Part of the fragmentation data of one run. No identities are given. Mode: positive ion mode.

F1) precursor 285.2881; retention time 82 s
STRONG (> 25 %): [110.070 / 156.077 / 240.230]
WEAK (≤ 25 %): [93.047 / 155.031 / 165.163 / 178.100 / 184.093 / 201.119 / 229.100 / 239.160 / 257.228 / 267.096 / 267.111 / 267.191]

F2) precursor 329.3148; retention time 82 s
STRONG (> 25 %): [268.263 / 329.315]
WEAK (≤ 25 %): [98.986 / 187.113 / 213.128 / 252.999 / 269.191]

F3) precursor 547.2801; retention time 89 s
STRONG (> 25 %): [530.379 / 547.278]
WEAK (≤ 25 %): [133.085 / 248.209 / 291.233 / 292.235 / 336.265 / 403.230 / 404.238 / 529.373]

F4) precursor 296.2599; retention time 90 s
STRONG (> 25 %): [149.023]
WEAK (≤ 25 %): [205.086 / 279.157 / 296.258]

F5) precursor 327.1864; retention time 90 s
STRONG (> 25 %): [267.163 / 327.185]
WEAK (≤ 25 %): [98.985 / 99.090 / 119.084 / 152.064 / 174.989 / 215.023 / 228.092 / 233.038 / 251.000 / 251.049 / 268.174 / 268.264 / 282.283 / 285.170 / 295.221 / 309.283]

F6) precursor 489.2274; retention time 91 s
STRONG (> 25 %): [489.228]
WEAK (≤ 25 %): [59.063 / 105.070 / 119.049 / 147.083 / 188.937 / 229.082 / 249.105 / 249.112 / 293.101 / 369.169 / 392.346 / 392.359 / 409.375 / 429.157 / 429.220 / 429.256 / 454.402 / 455.255 / 472.269 / 472.298 / 472.340]

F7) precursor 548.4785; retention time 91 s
STRONG (> 25 %): [548.479]
WEAK (≤ 25 %): [59.062 / 133.085 / 196.131 / 214.145 / 291.231 / 292.231 / 293.239 / 335.342 / 403.226 / 404.233 / 405.236 / 531.380]

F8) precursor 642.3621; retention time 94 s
STRONG (> 25 %): [339.289 / 642.365]
WEAK (≤ 25 %): [220.039 / 286.067 / 304.080 / 515.317 / 540.313 / 558.321 / 584.368 / 588.344 / 606.333 / 606.362 / 624.347 / 624.385]

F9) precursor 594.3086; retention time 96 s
STRONG (> 25 %): [594.309]
WEAK (≤ 25 %): [104.108 / 240.103 / 419.190 / 431.183 / 431.210 / 453.365 / 459.225 / 474.264 / 475.218 / 478.249 / 478.267 / 478.316 / 498.245 / 518.324 / 520.329 / 522.379 / 534.296 / 534.428 / 536.299 / 536.324 / 553.404]

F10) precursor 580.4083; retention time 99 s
STRONG (> 25 %): [184.073 / 522.357]
WEAK (≤ 25 %): [580.409]

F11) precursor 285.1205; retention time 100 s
STRONG (> 25 %): [110.071 / 156.075]
WEAK (≤ 25 %): [83.059 / 95.063 / 130.042 / 155.024 / 267.114]

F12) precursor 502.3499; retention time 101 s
STRONG (> 25 %): [339.289 / 459.248]
WEAK (≤ 25 %): [120.966 / 164.007 / 361.270 / 443.275]

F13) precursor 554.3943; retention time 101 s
STRONG (> 25 %): [496.340]
WEAK (≤ 25 %): [184.072 / 457.200 / 478.327 / 518.257 / 554.398]

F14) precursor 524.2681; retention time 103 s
STRONG (> 25 %): [184.073 / 185.076 / 186.078]
WEAK (≤ 25 %): [463.218 / 506.352 / 524.265]

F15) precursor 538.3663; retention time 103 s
STRONG (> 25 %): [339.290 / 480.309 / 538.362]
WEAK (≤ 25 %): [59.062 / 497.263 / 535.184]

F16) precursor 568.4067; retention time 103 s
STRONG (> 25 %): [339.289 / 480.307 / 509.264 / 533.371 / 568.405]
WEAK (≤ 25 %): [89.107 / 146.981 / 184.077 / 340.297 / 364.146 / 437.282 / 481.325 / 488.373 / 508.191 / 510.329 / 510.353 / 551.255]

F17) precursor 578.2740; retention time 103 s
STRONG (> 25 %): [457.203 / 518.255]
WEAK (≤ 25 %): [300.205 / 517.167 / 520.337 / 578.273]

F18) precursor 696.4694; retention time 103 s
STRONG (> 25 %): [184.073 / 522.357 / 696.466]

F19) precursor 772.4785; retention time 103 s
STRONG (> 25 %): [457.202 / 518.254 / 772.484]
WEAK (≤ 25 %): [475.217]

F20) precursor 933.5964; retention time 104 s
STRONG (> 25 %): [339.290 / 454.291 / 480.307 / 933.596]
WEAK (≤ 25 %): [313.274 / 436.286 / 873.612 / 873.642]

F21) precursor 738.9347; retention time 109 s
STRONG (> 25 %): [339.288 / 480.308 / 738.932]
WEAK (≤ 25 %): [457.207 / 475.225 / 481.306 / 580.204 / 598.219 / 611.205]

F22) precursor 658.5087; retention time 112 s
STRONG (> 25 %): [658.509]
WEAK (≤ 25 %): [89.058 / 133.086 / 177.117 / 251.043 / 319.195 / 320.201 / 377.124 / 378.232 / 378.263 / 415.255 / 457.210 / 459.277 / 542.248 / 598.256 / 598.350 / 599.348 / 599.428 / 641.415 / 641.468 / 641.488 / 656.379]

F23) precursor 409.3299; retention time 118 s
STRONG (> 25 %): [409.328]
WEAK (≤ 25 %): [149.021 / 150.027 / 151.074 / 163.072 / 165.090 / 177.093 / 179.103 / 191.106 / 195.121 / 251.162 / 279.197 / 293.204 / 307.229 / 308.196 / 321.246 / 335.267 / 365.205 / 373.316 / 391.323 / 392.279 / 392.353]

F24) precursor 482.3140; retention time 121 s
STRONG (> 25 %): [283.173 / 341.296 / 465.376 / 482.314]
WEAK (≤ 25 %): [89.059 / 104.108 / 133.086 / 177.112 / 184.072 / 223.061 / 224.061 / 225.061 / 281.056 / 282.050 / 283.052 / 299.078 / 339.291 / 340.299 / 357.072 / 447.122 / 464.310 / 465.134]

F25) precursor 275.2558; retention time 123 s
STRONG (> 25 %): [98.973 / 150.133 / 154.976 / 162.949 / 214.950 / 216.142 / 256.960 / 257.118]
WEAK (≤ 25 %): [84.082 / 88.084 / 88.121 / 107.071 / 113.951 / 256.974 / 257.149]

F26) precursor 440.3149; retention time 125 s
STRONG (> 25 %): [241.157 / 320.206 / 367.299 / 397.264 / 405.317 / 405.340 / 422.282 / 423.307 / 423.371 / 423.387]
WEAK (≤ 25 %): [71.089 / 88.116 / 95.084 / 180.975 / 311.113 / 379.258]

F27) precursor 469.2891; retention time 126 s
STRONG (> 25 %): [469.293]
WEAK (≤ 25 %): [59.059 / 240.231 / 308.289 / 309.288 / 309.300 / 328.289 / 343.222 / 379.322 / 380.323 / 380.342 / 451.308]

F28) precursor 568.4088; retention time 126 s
STRONG (> 25 %): [510.357]
WEAK (≤ 25 %): [184.074 / 492.345 / 568.407]

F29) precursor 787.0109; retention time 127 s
STRONG (> 25 %): [532.337]
WEAK (≤ 25 %): [473.260 / 533.338 / 787.009]

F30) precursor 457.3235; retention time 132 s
STRONG (> 25 %): [295.195 / 296.198 / 356.218 / 457.330]
WEAK (≤ 25 %): [314.209 / 337.226 / 355.216 / 397.192 / 397.276]

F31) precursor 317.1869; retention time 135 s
STRONG (> 25 %): [317.186]
WEAK (≤ 25 %): [59.062 / 256.972 / 257.247 / 282.208 / 282.252 / 299.186 / 299.315 / 300.141 / 300.223 / 300.259]

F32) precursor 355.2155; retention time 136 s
STRONG (> 25 %): [295.195]
WEAK (≤ 25 %): [355.217]

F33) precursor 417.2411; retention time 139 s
STRONG (> 25 %): [297.199 / 399.327 / 417.241]
WEAK (≤ 25 %): [59.063 / 175.112 / 279.217 / 284.263 / 284.274 / 295.196 / 296.199 / 298.275 / 299.182 / 301.214 / 335.123 / 339.232 / 353.317 / 357.210 / 357.228 / 357.253 / 368.284 / 381.320 / 400.333]

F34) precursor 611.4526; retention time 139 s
STRONG (> 25 %): [295.194 / 551.435 / 611.451]
WEAK (≤ 25 %): [355.215]

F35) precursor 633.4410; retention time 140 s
STRONG (> 25 %): [573.415 / 633.449]
WEAK (≤ 25 %): [377.126 / 377.198 / 573.347]

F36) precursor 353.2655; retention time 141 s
STRONG (> 25 %): [353.265]
WEAK (≤ 25 %): [59.059 / 72.081 / 74.098 / 75.103 / 98.063 / 127.087 / 195.131 / 228.084 / 265.186 / 270.107 / 293.177 / 295.193 / 303.240 / 307.111 / 308.285 / 308.309 / 317.062 / 335.283 / 335.301 / 336.316 / 336.332]

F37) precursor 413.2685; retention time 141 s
STRONG (> 25 %): [413.266]
WEAK (≤ 25 %): [59.063 / 293.178 / 295.196 / 301.140 / 313.238 / 353.161 / 353.210 / 353.240 / 353.255 / 355.226 / 367.300 / 377.290 / 395.284 / 396.351]

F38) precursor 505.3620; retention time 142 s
STRONG (> 25 %): [505.359]
WEAK (≤ 25 %): [59.062 / 197.167 / 214.114 / 240.227 / 297.132 / 308.279 / 309.294 / 314.272 / 321.213 / 333.161 / 361.209 / 375.178 / 404.239 / 445.174 / 445.246 / 452.335 / 462.269 / 470.359 / 487.156 / 487.433 / 503.719]

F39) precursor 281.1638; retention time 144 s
STRONG (> 25 %): [149.023 / 150.027 / 151.027 / 281.164]
WEAK (≤ 25 %): [122.031 / 123.034 / 205.085 / 206.090 / 207.094 / 263.237]

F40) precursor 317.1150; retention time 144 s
STRONG (> 25 %): [317.114]
WEAK (≤ 25 %): [59.062 / 95.087 / 146.081 / 197.013 / 234.078 / 282.252 / 299.211 / 300.263]

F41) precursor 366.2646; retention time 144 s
STRONG (> 25 %): [88.113 / 366.264]
WEAK (≤ 25 %): [306.237 / 325.204]

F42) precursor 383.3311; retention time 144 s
STRONG (> 25 %): [323.215 / 383.330]
WEAK (≤ 25 %): [59.060 / 301.138 / 305.234 / 321.212 / 322.187 / 322.214 / 325.197 / 342.172 / 365.296 / 365.311]

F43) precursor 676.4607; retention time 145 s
STRONG (> 25 %): [676.457]
WEAK (≤ 25 %): [184.074 / 321.200 / 321.221 / 394.265 / 616.174 / 641.467 / 659.413]

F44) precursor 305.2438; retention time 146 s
STRONG (> 25 %): [286.964 / 303.214]

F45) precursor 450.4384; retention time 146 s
STRONG (> 25 %): [391.281 / 397.312 / 450.444]
WEAK (≤ 25 %): [59.063 / 225.231 / 347.298 / 351.265 / 351.302 / 361.285 / 379.300 / 391.253 / 392.367 / 392.386 / 415.315 / 433.309 / 433.328]

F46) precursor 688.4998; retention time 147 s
STRONG (> 25 %): [227.129 / 397.223 / 415.232 / 483.368 / 628.464 / 653.457]
WEAK (≤ 25 %): [171.099 / 184.074 / 305.234 / 483.405 / 505.347 / 547.382 / 547.483 / 573.481 / 587.473 / 587.497 / 628.317 / 629.322 / 671.413 / 671.446 / 671.471]

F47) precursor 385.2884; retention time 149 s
STRONG (> 25 %): [325.203 / 385.289]
WEAK (≤ 25 %): [59.063 / 149.076 / 257.115 / 266.245 / 308.262 / 324.319 / 327.217 / 327.231 / 344.180 / 367.227 / 367.353]

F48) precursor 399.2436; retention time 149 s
STRONG (> 25 %): [299.160 / 321.214 / 399.247]
WEAK (≤ 25 %): [59.065 / 85.027 / 181.106 / 199.072 / 290.255 / 296.290 / 299.146 / 310.281 / 311.143 / 338.219 / 339.267 / 363.292 / 381.227 / 381.236 / 381.299 / 381.322 / 382.313]

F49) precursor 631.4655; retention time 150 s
STRONG (> 25 %): [327.227 / 631.463]
WEAK (≤ 25 %): [490.350]

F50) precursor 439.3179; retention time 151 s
STRONG (> 25 %): [321.209 / 439.316]
WEAK (≤ 25 %): [379.165 / 379.253 / 381.232]

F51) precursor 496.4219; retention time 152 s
STRONG (> 25 %): [336.326 / 479.392 / 496.427]
WEAK (≤ 25 %): [89.059 / 133.085 / 177.111 / 184.071 / 195.120 / 283.175 / 407.364 / 425.192 / 455.308 / 455.333 / 478.301]

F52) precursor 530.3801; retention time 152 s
STRONG (> 25 %): [471.303 / 530.375]
WEAK (≤ 25 %): [104.105 / 341.302 / 367.316 / 427.266 / 453.296 / 470.134 / 487.281 / 495.394]

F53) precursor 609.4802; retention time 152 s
STRONG (> 25 %): [327.226 / 609.471]
WEAK (≤ 25 %): [468.376]

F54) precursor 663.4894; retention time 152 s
STRONG (> 25 %): [321.210 / 603.465]
WEAK (≤ 25 %): [381.231]

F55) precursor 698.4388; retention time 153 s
STRONG (> 25 %): [698.439]
WEAK (≤ 25 %): [325.222 / 328.227 / 369.199 / 515.371 / 524.354 / 601.122 / 625.453 / 638.216 / 638.295 / 639.316 / 639.369 / 640.415 / 645.457 / 655.354 / 681.458 / 681.502]

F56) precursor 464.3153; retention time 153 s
STRONG (> 25 %): [404.221 / 464.312]
WEAK (≤ 25 %): [59.059 / 215.132 / 343.021 / 403.223 / 404.263 / 423.183 / 429.088 / 429.110 / 429.335 / 447.093 / 447.321]

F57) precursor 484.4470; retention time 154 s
STRONG (> 25 %): [308.294 / 343.311 / 395.361 / 466.322 / 484.448]
WEAK (≤ 25 %): [116.108 / 305.232 / 312.325 / 341.301 / 341.319 / 342.311 / 364.267 / 423.288]

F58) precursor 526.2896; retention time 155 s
STRONG (> 25 %): [465.236 / 526.289]
WEAK (≤ 25 %): [167.980 / 184.074 / 185.074 / 186.080 / 198.090 / 199.089 / 199.134 / 283.266 / 483.250 / 508.361 / 509.429]

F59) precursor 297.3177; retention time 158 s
STRONG (> 25 %): [149.023 / 150.026 / 206.090 / 280.159]
WEAK (≤ 25 %): [121.028 / 205.087 / 280.185 / 297.317]

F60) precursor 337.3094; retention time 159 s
STRONG (> 25 %): [59.062]
WEAK (≤ 25 %): [279.094]

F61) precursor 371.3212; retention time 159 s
STRONG (> 25 %): [59.062]
WEAK (≤ 25 %): [88.117 / 129.052 / 166.950 / 268.984 / 270.064 / 335.254 / 336.305 / 353.234 / 354.303 / 354.337]

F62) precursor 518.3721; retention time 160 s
STRONG (> 25 %): [159.063 / 381.298 / 518.368]
WEAK (≤ 25 %): [265.252 / 313.276 / 427.253 / 441.323 / 483.377 / 501.331 / 501.377]

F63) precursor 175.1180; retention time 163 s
STRONG (> 25 %): [70.068 / 116.074 / 175.119]
WEAK (≤ 25 %): [60.058 / 130.095 / 133.931 / 158.087]

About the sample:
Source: Aedes albopictus
Sample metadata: material: eggs; treatment: short day photoperiod (8h light:16h dark), diapause; time: 11 days post-oviposition; method: QTOF positive mode
Data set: Metabolomics Workbench ST000722 - GNPS - Metabolomics of Diapause in Aedes albopictus
Repository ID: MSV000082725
